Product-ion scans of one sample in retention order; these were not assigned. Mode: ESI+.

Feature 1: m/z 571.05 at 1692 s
pk 133.085 166
pk 164.920 69
pk 177.108 98
pk 184.887 85
pk 200.864 84
pk 327.207 74
pk 371.223 72
pk 383.134 118
pk 383.145 125
pk 439.200 424
pk 440.210 127
pk 495.266 999
pk 496.273 370
pk 497.268 111
pk 522.594 215
pk 527.400 83
pk 531.240 143
pk 533.293 104
pk 535.282 68
pk 547.232 73
pk 551.331 484
pk 552.327 185
pk 559.294 71

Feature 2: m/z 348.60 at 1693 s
pk 57.066 206
pk 57.069 348
pk 58.063 181
pk 60.079 174
pk 69.068 178
pk 81.069 255
pk 91.052 278
pk 95.084 231
pk 109.099 194
pk 109.104 170
pk 123.114 163
pk 184.887 278
pk 192.095 172
pk 192.098 262
pk 203.047 172
pk 203.053 278
pk 203.057 176
pk 210.106 999
pk 210.118 271
pk 284.289 196
pk 326.953 246
pk 326.958 336
pk 326.963 502
pk 326.968 466
pk 326.973 294
pk 327.080 399
pk 327.085 251
pk 327.092 164
pk 327.961 164
pk 327.966 185
pk 327.976 296
pk 328.959 228
pk 331.200 190
pk 331.213 237
pk 340.353 198
pk 340.391 251

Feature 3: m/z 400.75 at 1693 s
pk 57.068 426
pk 57.070 326
pk 73.045 244
pk 95.084 314
pk 109.098 242
pk 123.110 190
pk 123.115 207
pk 164.913 233
pk 164.920 232
pk 184.887 346
pk 200.860 368
pk 200.864 186
pk 232.090 187
pk 255.230 249
pk 283.253 583
pk 283.258 617
pk 283.263 613
pk 283.267 519
pk 284.268 218
pk 311.281 201
pk 311.286 246
pk 311.295 437
pk 327.062 224
pk 327.075 999
pk 328.081 227
pk 383.142 337
pk 385.200 215
pk 385.225 210
pk 385.233 402
pk 385.238 226
pk 385.247 185
pk 385.252 185
pk 399.169 239
pk 399.178 404
pk 399.186 235
pk 399.245 199

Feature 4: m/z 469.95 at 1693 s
pk 57.069 109
pk 95.082 28
pk 184.887 37
pk 327.059 41
pk 327.080 742
pk 328.081 128
pk 383.139 692
pk 384.143 173
pk 385.145 40
pk 439.203 999
pk 440.210 217
pk 441.212 29
pk 441.295 356
pk 441.321 45
pk 442.298 127
pk 443.193 33
pk 443.323 45
pk 457.321 27
pk 457.357 33
pk 459.175 43

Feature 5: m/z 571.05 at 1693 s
pk 133.086 100
pk 164.920 106
pk 184.887 105
pk 200.864 96
pk 383.136 144
pk 439.200 524
pk 440.201 142
pk 495.238 105
pk 495.266 999
pk 496.269 405
pk 515.261 121
pk 517.354 121
pk 519.176 95
pk 522.597 253
pk 523.602 94
pk 527.416 110
pk 531.240 143
pk 531.259 158
pk 533.277 121
pk 545.349 126
pk 546.490 111
pk 547.232 126
pk 551.325 537
pk 552.321 141
pk 552.341 171
pk 553.334 101

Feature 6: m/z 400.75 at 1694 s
pk 57.068 224
pk 69.068 174
pk 95.085 175
pk 109.099 282
pk 153.065 141
pk 164.917 195
pk 184.885 231
pk 195.990 124
pk 200.856 122
pk 283.263 375
pk 311.291 207
pk 311.301 231
pk 326.966 118
pk 327.080 999
pk 328.076 253
pk 369.127 122
pk 383.142 191
pk 383.337 214
pk 385.236 154
pk 385.288 123
pk 386.916 131
pk 399.178 229
pk 399.245 152

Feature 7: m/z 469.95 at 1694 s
pk 57.068 127
pk 164.917 31
pk 184.883 44
pk 327.077 678
pk 328.078 104
pk 383.139 708
pk 384.137 143
pk 385.151 35
pk 439.204 999
pk 439.233 46
pk 440.210 253
pk 441.209 32
pk 441.298 396
pk 442.301 112
pk 443.205 48
pk 443.305 38
pk 443.329 41
pk 455.321 28
pk 457.342 28
pk 459.178 46
pk 461.286 33

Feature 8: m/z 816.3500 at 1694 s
pk 281.051 56
pk 643.397 56
pk 647.424 54
pk 650.435 54
pk 663.470 100
pk 685.431 999
pk 686.439 385
pk 687.443 137
pk 691.509 57
pk 693.437 61
pk 693.452 59
pk 713.494 63
pk 723.492 146
pk 724.497 131
pk 724.512 87
pk 725.495 66
pk 737.405 110
pk 746.459 52

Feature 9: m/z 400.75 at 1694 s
pk 57.067 295
pk 57.070 204
pk 67.052 129
pk 69.068 158
pk 81.067 190
pk 83.084 220
pk 95.084 143
pk 97.100 134
pk 109.098 154
pk 164.917 170
pk 164.920 128
pk 184.887 299
pk 200.858 196
pk 200.864 157
pk 232.090 132
pk 283.261 417
pk 283.265 436
pk 283.270 378
pk 311.293 321
pk 311.298 175
pk 327.062 178
pk 327.075 784
pk 327.080 999
pk 328.071 133
pk 328.081 187
pk 328.089 148
pk 369.124 134
pk 383.145 173
pk 383.150 134
pk 385.233 182
pk 385.239 173
pk 385.244 144
pk 393.298 169
pk 399.175 196
pk 399.181 172
pk 399.186 168

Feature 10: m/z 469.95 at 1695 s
pk 57.068 149
pk 57.072 48
pk 164.917 32
pk 184.887 42
pk 327.080 864
pk 328.086 142
pk 383.139 811
pk 384.143 187
pk 385.148 30
pk 439.201 999
pk 440.207 219
pk 441.212 28
pk 441.295 442
pk 442.295 128
pk 443.205 42
pk 443.314 43
pk 443.335 40
pk 457.339 30
pk 459.190 31

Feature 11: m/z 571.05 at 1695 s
pk 133.087 89
pk 184.885 139
pk 200.862 89
pk 383.145 170
pk 439.198 386
pk 440.202 134
pk 440.219 159
pk 495.266 999
pk 496.273 459
pk 522.594 173
pk 527.390 103
pk 531.247 119
pk 533.274 94
pk 545.408 111
pk 546.494 114
pk 547.226 174
pk 550.630 96
pk 551.328 568
pk 552.331 208

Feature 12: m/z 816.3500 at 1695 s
pk 495.263 94
pk 663.474 113
pk 664.454 81
pk 685.431 999
pk 686.439 566
pk 687.443 190
pk 687.476 91
pk 693.452 79
pk 695.428 78
pk 701.419 105
pk 705.526 101
pk 713.487 73
pk 723.511 166
pk 724.501 144
pk 725.506 88
pk 737.424 139
pk 737.439 97
pk 737.454 102
pk 753.410 84

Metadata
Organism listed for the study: Water
Run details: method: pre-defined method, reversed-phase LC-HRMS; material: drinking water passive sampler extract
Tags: Network
Repository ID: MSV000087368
